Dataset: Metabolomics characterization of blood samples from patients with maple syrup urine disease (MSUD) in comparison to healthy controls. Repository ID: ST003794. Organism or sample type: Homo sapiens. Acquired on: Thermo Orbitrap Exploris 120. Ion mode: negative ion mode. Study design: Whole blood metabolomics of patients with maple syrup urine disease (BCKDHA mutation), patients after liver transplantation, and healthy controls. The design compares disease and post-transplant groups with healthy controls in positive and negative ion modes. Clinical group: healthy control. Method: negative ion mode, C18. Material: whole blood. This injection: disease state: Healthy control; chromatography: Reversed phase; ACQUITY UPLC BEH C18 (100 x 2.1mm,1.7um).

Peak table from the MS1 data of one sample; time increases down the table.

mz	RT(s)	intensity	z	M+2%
501.147	131	8.2e4	-	-
429.205	131	7.7e4	-	-
567.282	131	5.5e4	-	-
428.265	131	5.4e4	-	-
562.315	131	5.3e4	-	-
663.029	131	5.1e4	-	-
242.176	131	5.0e4	-	-
68.996	131	4.6e4	-	-
463.343	131	4.5e5	-	-
410.162	131	3.8e5	-	-
595.289	131	2.4e5	1	-
636.238	131	1.2e5	-	-
449.327	131	1.0e5	-	-
695.413	131	9.9e4	-	-
431.209	131	9.9e4	-	-
709.429	131	9.3e4	1	-
813.548	131	7.7e4	-	-
894.623	131	7.3e4	-	-
764.516	131	7.1e4	-	-
659.342	131	6.6e4	-	-
329.270	131	5.3e4	-	-
637.360	131	5.2e4	-	-
673.358	131	4.9e4	-	-
287.223	131	4.7e4	-	-
337.184	132	1.6e5	1	-
576.331	132	1.6e5	1	-
669.297	132	1.2e5	-	-
657.459	132	8.0e4	-	-
783.501	132	7.5e4	-	-
123.019	132	6.7e4	-	-
446.233	132	6.3e4	-	-
117.021	132	5.9e4	-	-
241.217	132	5.0e4	-	-
845.611	132	5.0e4	-	-
191.071	132	4.8e4	-	-
742.539	132	4.7e4	-	-
115.040	132	4.5e4	-	-
483.369	132	2.9e5	1	-
417.301	132	2.2e5	1	-
205.160	132	1.0e5	-	-
502.144	132	8.4e4	-	-
748.529	132	7.9e4	-	-
500.323	132	7.1e4	-	-
694.472	132	5.4e4	-	-
204.085	132	4.9e4	-	-
174.024	132	4.7e4	-	-
187.134	132	4.6e4	-	-
275.202	132	3.7e5	1	-
375.274	132	1.0e5	-	-
804.399	132	9.3e4	1	-
411.165	132	9.2e4	-	-
388.180	132	7.9e4	-	-
378.157	132	7.3e4	-	-
474.263	132	5.9e4	-	-
312.823	132	5.7e4	-	-
269.249	132	4.8e4	-	-
323.190	132	2.3e5	-	-
580.339	132	2.0e5	1	-
321.244	132	1.0e5	-	-
507.273	132	6.0e4	-	-
119.024	132	4.4e4	-	-
441.253	133	6.1e5	1	-
626.347	133	5.3e5	1	-
810.520	133	1.1e5	-	-
648.195	133	9.6e4	-	-
546.365	133	6.6e4	-	-
132.948	133	6.2e4	-	-
128.960	133	6.0e4	-	-
457.236	133	5.4e4	-	-
651.142	133	4.5e4	-	-
524.278	133	7.7e5	1	-
632.173	133	3.9e5	1	-
528.354	133	1.8e5	-	-
736.513	133	5.3e4	-	-
311.296	133	5.2e4	-	-
485.279	133	3.4e5	1	-
672.188	133	2.2e5	1	-
696.165	133	1.5e5	1	-
612.331	133	1.3e5	1	-
367.285	133	1.2e5	-	-
331.211	133	1.1e5	-	-
677.158	133	9.4e4	-	-
447.312	133	8.9e4	-	-
530.370	133	8.2e4	-	-
426.136	133	7.6e4	-	-
159.103	133	6.5e4	-	-
330.214	133	6.0e4	-	-
75.021	133	5.3e4	-	-
237.975	133	5.3e4	-	-
660.168	134	3.5e5	1	-
74.910	134	1.8e5	-	-
512.300	134	1.5e5	-	-
650.139	134	1.0e5	-	-
371.317	134	9.9e4	-	-
502.259	134	7.0e4	-	-
455.338	134	4.8e4	-	-
526.315	134	6.7e5	1	-
403.195	134	2.0e5	1	-
507.369	134	1.5e5	1	-
668.171	134	8.5e4	-	-
429.333	134	7.6e4	-	-
201.958	134	7.3e4	-	-
494.312	134	6.5e4	-	-
173.118	134	6.0e4	-	-
572.381	134	5.3e4	-	-
529.305	134	1.6e5	1	-
782.498	134	1.5e5	-	-
824.545	134	1.2e5	-	-
430.354	134	8.8e4	-	-
439.125	134	7.0e4	-	-
621.305	134	5.0e4	-	-
305.216	134	4.4e4	-	-
431.317	134	2.8e5	1	-
313.239	134	2.5e5	1	42
883.534	134	8.0e4	-	-
578.303	134	5.6e4	-	-
439.273	134	5.2e4	-	-
169.123	134	4.9e4	-	-
122.023	134	4.7e4	-	-
455.374	134	4.6e4	-	-
580.386	134	4.5e4	-	-
588.331	135	8.1e5	1	7
66.928	135	1.6e5	-	-
367.216	135	1.4e5	-	-
407.242	135	1.4e5	-	-
573.331	135	1.2e5	-	-
605.321	135	1.1e5	-	-
684.349	135	9.6e4	-	-
528.274	135	8.4e4	-	-
406.245	135	7.9e4	-	-
395.266	135	6.0e4	-	-
508.350	135	6.0e4	-	-
303.961	135	5.1e4	-	-
428.338	135	4.8e4	-	-
535.401	135	2.4e5	-	-
538.315	135	2.1e5	-	-
424.178	135	1.7e5	-	-
526.338	135	1.1e5	-	-
454.281	135	1.1e5	-	-
617.358	135	1.0e5	-	-
323.259	135	6.5e4	-	-
379.286	135	6.1e4	-	-
598.396	135	5.9e4	-	-
84.800	135	5.5e4	-	-
359.242	135	5.4e4	-	-
299.149	135	4.4e4	-	-
839.564	135	5.5e5	-	-
279.233	135	4.6e5	1	-
239.060	135	4.1e5	-	-
443.317	135	4.1e5	-	-
482.349	135	2.9e5	1	-
213.186	135	2.4e5	-	-
599.501	135	2.4e5	-	-
393.302	135	2.0e5	-	-
421.203	135	1.7e5	-	-
367.231	135	1.4e5	-	-
240.059	135	1.1e5	-	-
361.187	135	8.7e4	-	-
468.333	135	7.6e4	-	-
671.475	135	7.3e4	-	-
825.548	135	7.2e4	-	-
752.559	135	6.8e4	-	-
709.610	135	6.2e4	-	-
554.370	135	6.0e4	-	-
385.238	135	5.9e4	-	-
625.517	135	5.3e4	-	-
397.296	135	5.1e4	-	-
315.254	135	4.4e4	-	-
299.202	135	2.8e5	1	-
526.295	135	2.4e5	-	-
509.385	135	1.9e5	-	-
223.028	135	1.7e5	-	-
199.134	135	1.2e5	-	-
377.253	135	1.1e5	-	-
482.313	135	6.3e4	-	-
450.263	135	5.8e4	-	-
445.224	135	5.0e4	-	-
68.996	135	4.5e4	-	-
485.385	136	2.1e5	1	-
515.374	136	1.7e5	1	-
376.256	136	5.3e4	-	-
473.283	136	5.0e5	1	-
489.359	136	4.3e5	1	-
628.363	136	1.5e5	-	-
570.342	136	1.4e5	-	-
553.411	136	1.0e5	-	-
411.242	136	8.5e4	-	-
355.285	136	7.4e4	-	-
321.211	136	6.3e4	-	-
529.358	136	5.3e4	-	-
307.195	136	3.3e5	-	-
581.321	136	3.0e5	1	-
187.098	136	2.9e5	-	-
504.310	136	2.2e5	-	-
596.526	136	2.1e5	1	-
554.302	136	1.6e5	1	41
311.259	136	1.5e5	-	-
858.530	136	1.1e5	-	-
393.294	136	9.1e4	-	-
379.245	136	7.8e4	-	-
871.581	136	6.7e4	-	-
539.319	136	5.9e4	-	-
740.524	136	5.9e4	-	-
176.950	136	5.8e4	-	-
361.258	136	5.0e4	-	-
820.598	136	4.4e4	-	-
127.001	137	5.1e5	-	-
383.242	137	4.1e5	1	-
646.334	137	1.8e5	1	-
359.220	137	1.7e5	-	-
378.277	137	1.7e5	-	-
362.237	137	1.0e5	-	-
650.277	137	9.3e4	-	-
69.305	137	8.2e4	-	-
700.528	137	7.4e4	-	-
419.207	137	5.7e4	-	-
961.482	137	5.2e4	-	-
119.024	137	4.8e4	-	-
808.514	137	6.4e5	1	-
77.257	137	3.1e5	-	-
660.350	137	2.8e5	1	-
913.516	137	2.6e5	1	20
157.123	137	1.6e5	-	-
859.535	137	1.6e5	-	-
536.404	137	1.0e5	-	-
77.369	137	9.5e4	-	-
571.289	137	9.0e4	-	-
77.588	137	8.5e4	-	-
75.700	137	8.4e4	-	-
479.338	137	7.7e4	-	-
754.308	137	7.0e4	-	-
121.031	137	5.7e4	-	-
204.085	137	5.3e4	-	-
433.257	137	4.0e5	1	-
432.261	137	2.2e5	-	-
382.245	137	2.0e5	-	-
671.268	137	1.5e5	1	-
444.320	137	1.5e5	-	-
283.243	137	1.5e5	-	-
582.510	137	9.9e4	-	-
609.492	137	7.6e4	-	-
453.180	137	6.8e4	-	-
755.308	137	6.4e4	-	-
196.025	137	6.0e4	-	-
323.223	137	5.8e4	-	-
676.323	137	5.5e4	-	-
177.038	137	4.9e4	-	-
171.103	137	7.0e5	1	-
378.242	137	3.7e5	-	-
597.305	137	1.5e5	1	-
369.301	137	1.4e5	-	-
600.504	137	1.1e5	-	-
765.248	137	9.5e4	-	-
409.236	137	8.6e4	-	-
85.250	137	8.4e4	-	-
505.313	137	7.7e4	-	-
313.275	137	7.0e4	-	-
174.002	137	6.7e4	-	-
129.056	137	5.4e4	-	-
388.253	138	1.2e5	-	-
367.244	138	7.3e4	-	-
163.037	138	6.6e4	-	-
112.999	138	5.6e4	-	-
454.362	138	5.2e4	-	-
415.322	138	4.4e5	1	-
439.343	138	2.5e5	1	-
520.386	138	1.6e5	-	-
381.247	138	1.6e5	-	-
323.259	138	9.7e4	-	-
475.343	138	8.9e4	-	-
622.542	138	5.9e4	-	-
339.187	138	5.9e4	-	-
112.052	138	5.8e4	-	-
173.082	138	5.0e4	-	-
854.592	138	3.9e5	-	-
239.202	138	2.0e5	-	-
389.290	138	1.3e5	-	-
706.636	138	7.6e4	-	-
510.388	138	6.2e4	-	-
766.251	138	5.5e4	-	-
226.128	138	5.3e4	-	-
469.390	138	5.2e4	-	-
431.193	138	4.8e4	-	-
801.548	138	4.4e4	-	-
590.347	138	1.7e5	1	-
509.289	138	1.7e5	-	-
453.359	138	1.4e5	-	-
157.087	138	8.2e4	-	-
144.923	138	6.5e4	-	-
483.273	138	4.7e4	-	-
604.362	139	7.6e5	1	-
381.232	139	6.6e5	1	-
419.317	139	3.1e5	-	-
802.597	139	9.0e4	-	-
285.271	139	8.3e4	-	-
774.528	139	7.1e4	-	-
191.071	139	5.1e4	-	-
748.529	139	4.8e4	-	-
788.545	139	3.3e5	-	-
353.216	139	2.9e5	1	-
855.595	139	2.4e5	-	-
502.294	139	1.9e5	-	-
265.217	139	1.5e5	-	-
860.540	139	1.1e5	-	-
118.036	139	1.1e5	-	-
872.585	139	6.2e4	-	-
869.611	139	6.8e5	-	-
394.263	139	2.8e5	-	-
546.401	139	1.3e5	-	-
133.031	139	1.1e5	-	-
327.254	139	8.5e4	-	-
532.386	139	7.2e4	-	-
415.264	139	2.4e5	1	-
478.259	139	1.3e5	-	-
420.320	139	8.6e4	-	-
709.610	139	6.7e4	-	-
820.641	139	5.6e4	-	-
482.312	139	5.2e4	-	-
489.278	140	6.8e5	1	-
285.244	140	1.4e5	-	-
75.808	140	1.2e5	-	-
431.226	140	1.1e5	-	-
242.176	140	8.0e4	-	-
515.189	140	5.6e4	-	-
411.348	140	5.0e4	-	-
425.258	140	4.4e5	1	-
433.332	140	2.2e5	-	-
358.242	140	2.0e5	-	-
789.548	140	1.6e5	-	-
737.531	140	1.2e5	-	-
304.223	140	1.1e5	-	-
421.280	140	6.9e4	-	-
321.211	140	3.6e5	-	-
371.220	140	2.1e5	-	-
464.346	140	1.7e5	-	-
504.275	140	1.4e5	-	-
939.531	140	1.1e5	1	-
749.594	140	5.9e4	-	-
269.249	140	5.5e4	-	-
361.258	140	5.5e4	-	-
177.038	140	5.4e4	-	-
76.059	140	5.3e4	-	-
392.292	141	7.1e5	-	-
385.236	141	6.1e5	1	-
635.508	141	3.8e5	1	-
75.809	141	2.8e5	-	-
353.306	141	2.1e5	-	-
441.279	141	2.0e5	1	-
407.265	141	1.7e5	-	-
423.273	141	1.7e5	-	-
508.350	141	1.2e5	-	-
395.265	141	1.0e5	-	-
401.210	141	9.4e4	-	-
480.193	141	8.9e4	-	-
289.219	141	7.4e4	-	-
422.277	141	7.4e4	-	-
376.188	141	6.0e4	-	-
407.301	141	5.7e4	-	-
173.046	141	4.7e4	-	-
736.493	141	3.1e5	-	-
388.211	141	2.3e5	-	-
309.205	141	1.3e5	-	-
630.378	141	1.3e5	-	-
333.227	141	1.2e5	-	-
365.251	141	1.1e5	-	-
221.082	141	7.9e4	-	-
312.823	141	7.0e4	-	-
228.209	141	5.5e4	-	-
517.390	141	4.6e5	-	-
351.291	141	3.8e5	-	-
508.328	141	3.7e5	1	-
469.284	141	2.5e5	-	-
649.523	141	2.2e5	1	-
315.235	141	2.0e5	-	-
589.448	141	1.6e5	-	-
557.458	141	1.6e5	1	-
325.275	141	1.3e5	-	-
339.210	141	9.3e4	-	-
479.195	141	9.3e4	-	-
580.386	141	9.2e4	-	-
690.604	141	8.4e4	-	-
383.317	141	8.2e4	-	-
232.047	141	5.6e4	-	-
325.179	141	5.1e4	-	-
421.332	141	4.4e5	1	-
335.221	141	3.5e5	-	-
528.310	141	2.7e5	1	-
339.233	141	2.0e5	-	-
360.193	141	2.0e5	-	-
351.221	141	1.6e5	-	-
395.317	141	1.5e5	-	-
585.492	141	1.4e5	1	-
633.489	141	1.3e5	-	-
708.598	141	1.3e5	-	-
291.233	141	1.3e5	-	-
467.315	141	1.1e5	-	-
434.277	141	9.9e4	-	-
410.328	141	9.4e4	-	-
352.286	141	9.0e4	-	-
257.240	141	8.7e4	-	-
